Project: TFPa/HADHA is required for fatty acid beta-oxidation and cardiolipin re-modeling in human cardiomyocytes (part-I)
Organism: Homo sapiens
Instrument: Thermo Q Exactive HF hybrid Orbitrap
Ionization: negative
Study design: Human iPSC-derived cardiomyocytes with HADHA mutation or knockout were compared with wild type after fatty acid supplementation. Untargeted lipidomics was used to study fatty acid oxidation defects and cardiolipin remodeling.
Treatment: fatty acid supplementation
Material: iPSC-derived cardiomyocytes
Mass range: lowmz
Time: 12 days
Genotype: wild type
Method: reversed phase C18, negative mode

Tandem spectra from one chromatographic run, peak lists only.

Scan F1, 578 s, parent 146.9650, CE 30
78.125 86
83.486 99
84.679 93
87.852 100

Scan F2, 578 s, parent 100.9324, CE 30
82.030 1
100.932 100

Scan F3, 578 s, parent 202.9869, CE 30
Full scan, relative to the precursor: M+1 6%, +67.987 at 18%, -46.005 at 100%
132.981 9
160.892 37
160.976 50
174.992 100
202.987 44

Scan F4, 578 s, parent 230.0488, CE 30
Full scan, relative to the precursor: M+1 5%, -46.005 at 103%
84.359 48
87.458 47
88.099 48
118.538 48
184.044 100
219.212 72

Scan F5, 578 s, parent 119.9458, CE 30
79.816 70
109.312 100

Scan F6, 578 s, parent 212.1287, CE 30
92.049 30
134.027 5
136.043 20
141.000 31
146.097 46
148.112 100
156.011 23

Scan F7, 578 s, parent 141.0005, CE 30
75.892 80
76.033 79
103.131 99
114.041 92
133.111 83
136.146 86
136.161 100
137.103 89
139.004 97

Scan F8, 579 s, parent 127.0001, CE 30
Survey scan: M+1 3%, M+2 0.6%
73.759 100
108.979 99

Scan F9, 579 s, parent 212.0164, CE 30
92.049 26
136.043 19
141.000 32
146.096 45
148.112 100
156.012 24

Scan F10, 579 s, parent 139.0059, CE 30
96.959 100
103.188 6
117.524 7
123.823 5
139.006 36

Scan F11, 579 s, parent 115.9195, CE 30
89.013 18
99.925 19
115.920 100

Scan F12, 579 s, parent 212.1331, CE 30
92.049 31
134.027 6
136.042 22
141.000 33
146.096 44
148.112 100
156.011 21

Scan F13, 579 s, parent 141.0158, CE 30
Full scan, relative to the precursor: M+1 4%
77.933 77
80.974 89
85.014 84
87.944 87
87.957 77
91.128 78
111.101 93
119.078 76
122.912 79
136.111 92
136.919 100
136.936 87
136.948 75
141.019 94

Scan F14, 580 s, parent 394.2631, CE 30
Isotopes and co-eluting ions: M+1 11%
97.432 24
161.841 25
191.711 24
215.559 100
224.121 26

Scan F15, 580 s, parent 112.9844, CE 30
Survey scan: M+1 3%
71.013 100
71.983 70
76.097 72
78.966 77
84.883 71
88.119 84
91.868 83
94.049 78
94.863 70
95.983 70

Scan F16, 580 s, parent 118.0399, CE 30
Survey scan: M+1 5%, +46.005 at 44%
81.071 12
91.029 61
100.925 65
118.040 100

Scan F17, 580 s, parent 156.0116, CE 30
78.972 2
79.980 1
92.049 37
129.044 2
156.011 100

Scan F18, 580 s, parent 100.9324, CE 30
99.925 50
100.932 100

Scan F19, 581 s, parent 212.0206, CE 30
92.049 35
134.027 7
136.043 26
141.000 32
146.097 50
148.112 100
156.012 22

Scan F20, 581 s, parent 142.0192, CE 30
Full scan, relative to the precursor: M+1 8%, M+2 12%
71.785 100
73.303 93
84.655 89
96.907 97
115.751 87
117.465 87

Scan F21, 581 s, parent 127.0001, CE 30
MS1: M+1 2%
71.986 89
86.461 100

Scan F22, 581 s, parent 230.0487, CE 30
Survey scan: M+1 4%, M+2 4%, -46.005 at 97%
74.425 41
76.697 41
82.515 43
94.418 44
98.337 36
100.825 38
124.545 44
184.043 100
202.020 51
217.604 78
217.625 58

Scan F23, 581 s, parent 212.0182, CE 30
92.049 27
134.027 5
136.043 20
141.000 31
146.096 40
148.112 100
156.012 20

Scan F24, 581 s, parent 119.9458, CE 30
90.116 91
92.952 100

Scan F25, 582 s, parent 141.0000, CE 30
98.866 100

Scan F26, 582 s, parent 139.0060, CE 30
96.959 100
131.080 5
139.006 34

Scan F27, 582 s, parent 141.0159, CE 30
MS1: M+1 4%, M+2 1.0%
92.417 62
127.308 68
141.019 100

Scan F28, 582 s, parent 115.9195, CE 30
85.020 3
89.013 16
99.925 24
105.997 3
115.919 100

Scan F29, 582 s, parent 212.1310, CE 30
92.049 26
134.027 6
136.043 16
141.000 28
146.097 38
148.112 100
156.012 20
212.134 6

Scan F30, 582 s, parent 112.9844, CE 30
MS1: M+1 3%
75.799 100
82.175 79
96.499 94
